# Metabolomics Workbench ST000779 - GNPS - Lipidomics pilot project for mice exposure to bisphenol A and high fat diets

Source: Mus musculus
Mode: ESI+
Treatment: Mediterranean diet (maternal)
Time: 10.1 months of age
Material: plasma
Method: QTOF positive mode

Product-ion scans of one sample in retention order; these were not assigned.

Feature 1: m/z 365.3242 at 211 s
strong (>30%): 341.3052 365.3242
medium (5-30%): 267.2683 359.3148
weak (<5%): 285.2805

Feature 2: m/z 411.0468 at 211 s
strong (>30%): 217.0179 381.2985
medium (5-30%): 411.0470

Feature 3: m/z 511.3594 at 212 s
strong (>30%): 511.3601
medium (5-30%): 323.2259 341.2355 457.2845
weak (<5%): 217.0178 359.2485 397.2615 411.0462

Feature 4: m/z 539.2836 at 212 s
strong (>30%): 479.2647 511.3600
medium (5-30%): 405.2271 457.2828 539.2852

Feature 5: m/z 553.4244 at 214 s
strong (>30%): 195.0356 453.3198 553.4224
medium (5-30%): 341.3064
weak (<5%): 259.0657

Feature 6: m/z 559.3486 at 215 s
strong (>30%): 201.0440 559.3558
medium (5-30%): 219.0544 365.3251 453.3187 553.2579 553.4216
weak (<5%): 195.0347

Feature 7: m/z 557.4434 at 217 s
strong (>30%): 378.2887 557.4416
medium (5-30%): 223.0491 245.1584 323.2260 383.3059 415.2725
weak (<5%): 341.2360 341.3058

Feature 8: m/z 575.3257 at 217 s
strong (>30%): 217.0179
medium (5-30%): 323.2269 341.2364 378.2875 381.2970 415.2728 557.4391 575.3255
weak (<5%): 245.1578

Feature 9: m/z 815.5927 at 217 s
strong (>30%): 457.2828 747.5914 755.5696 815.5892
medium (5-30%): 323.2255 397.2619 415.2726 663.5214 681.5316
weak (<5%): 341.2359

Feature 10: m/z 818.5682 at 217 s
strong (>30%): 460.2572 818.5641
medium (5-30%): 323.2259 397.2621 457.2827 755.5710
weak (<5%): 341.2361 663.5217 681.5327 815.5911

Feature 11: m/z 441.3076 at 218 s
strong (>30%): 358.3681 397.2710 441.3014
medium (5-30%): 175.0451 363.3280
weak (<5%): 341.2394 343.3226 345.3137

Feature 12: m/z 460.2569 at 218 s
strong (>30%): 323.2250 341.2371 358.3681 397.2715 441.3027 460.2571
medium (5-30%): 175.0452 361.2772 441.3528
weak (<5%): 341.3024 381.2935 399.2997 441.3758

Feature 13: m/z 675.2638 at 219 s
strong (>30%): 460.2582 675.2627
medium (5-30%): 323.2282 341.2367 358.3673 397.2698 407.1392 441.3087
weak (<5%): 359.2476 361.2784 441.3522 460.3489 615.1791 673.1175

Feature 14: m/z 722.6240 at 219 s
strong (>30%): 675.2611
medium (5-30%): 341.2358 364.3232 397.2690 407.1437 441.3078 460.2584

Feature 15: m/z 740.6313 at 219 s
strong (>30%): 381.2979 382.3016
medium (5-30%): 341.3060 359.3159 376.3423
weak (<5%): 267.2680

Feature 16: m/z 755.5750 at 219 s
strong (>30%): 381.2980 382.3016 755.5699
medium (5-30%): 323.2259 341.2359 397.2646 415.2723 663.5219 681.5336 740.6099
weak (<5%): 489.3083

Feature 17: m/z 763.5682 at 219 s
strong (>30%): 755.5702 763.5660
medium (5-30%): 323.2267 341.2362 381.2975 382.3008 415.2742 663.5246 681.5354
weak (<5%): 397.2642

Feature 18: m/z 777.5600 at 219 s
strong (>30%): 763.5691
medium (5-30%): 663.5231 681.5369 739.5965 755.5694 777.5661
weak (<5%): 415.2726

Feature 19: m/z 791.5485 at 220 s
strong (>30%): 791.5486
medium (5-30%): 323.2259 397.2622 415.2721 433.2383 663.5212 681.5337 755.5698
weak (<5%): 184.0725 341.2362 489.3082 576.4136 763.5664 777.5628

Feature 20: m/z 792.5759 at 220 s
strong (>30%): 323.2251 341.2372 664.5268 681.5342 682.5364 755.5711 756.5743
medium (5-30%): 397.2635 398.2650 415.2730 416.2769 433.2394 434.2420 663.5242

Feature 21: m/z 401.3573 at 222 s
strong (>30%): 381.2978 383.3310
medium (5-30%): 149.0959 177.1266 365.3206
weak (<5%): 97.0655 257.1909 271.2061

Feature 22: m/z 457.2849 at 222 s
strong (>30%): 323.2261 341.2367 457.2842
medium (5-30%): 383.3292 397.2626 401.3419
weak (<5%): 359.2476 401.2078

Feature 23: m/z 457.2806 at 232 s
strong (>30%): 149.0231 323.2276 341.2374 457.2856
medium (5-30%): 167.0323 195.0359 196.0390 197.0407 279.1602 314.9873 359.2517 391.2841 396.9894 397.2660

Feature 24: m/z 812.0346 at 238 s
strong (>30%): 618.0057 618.1816
medium (5-30%): 441.9875 497.3941 617.1811 812.0357
weak (<5%): 616.1765

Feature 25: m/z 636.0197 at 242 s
strong (>30%): 430.3894 441.9875 618.0059
medium (5-30%): 297.2793 357.8931 636.0165
weak (<5%): 174.1501

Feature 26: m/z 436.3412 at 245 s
strong (>30%): 413.2679
medium (5-30%): 269.0056 301.1406 311.0145
weak (<5%): 353.0652

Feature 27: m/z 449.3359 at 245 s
strong (>30%): 59.0635 413.2684 449.3398
medium (5-30%): 195.0357 255.0012 269.0049 311.0152 394.2490 406.9519 431.0155 431.0329 436.3082 436.3408 436.3876

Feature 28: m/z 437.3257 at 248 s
strong (>30%): 423.3090 437.3248
medium (5-30%): 338.3428 383.3177

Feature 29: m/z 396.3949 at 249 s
strong (>30%): 59.0629 149.0226 396.3963
medium (5-30%): 379.2081

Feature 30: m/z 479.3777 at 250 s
strong (>30%): 396.3200 419.3531 479.3747
medium (5-30%): 151.0745 153.0545 165.0903 265.1818 279.1972 293.2139 307.2289 379.2084 396.3936 396.9910 461.3645
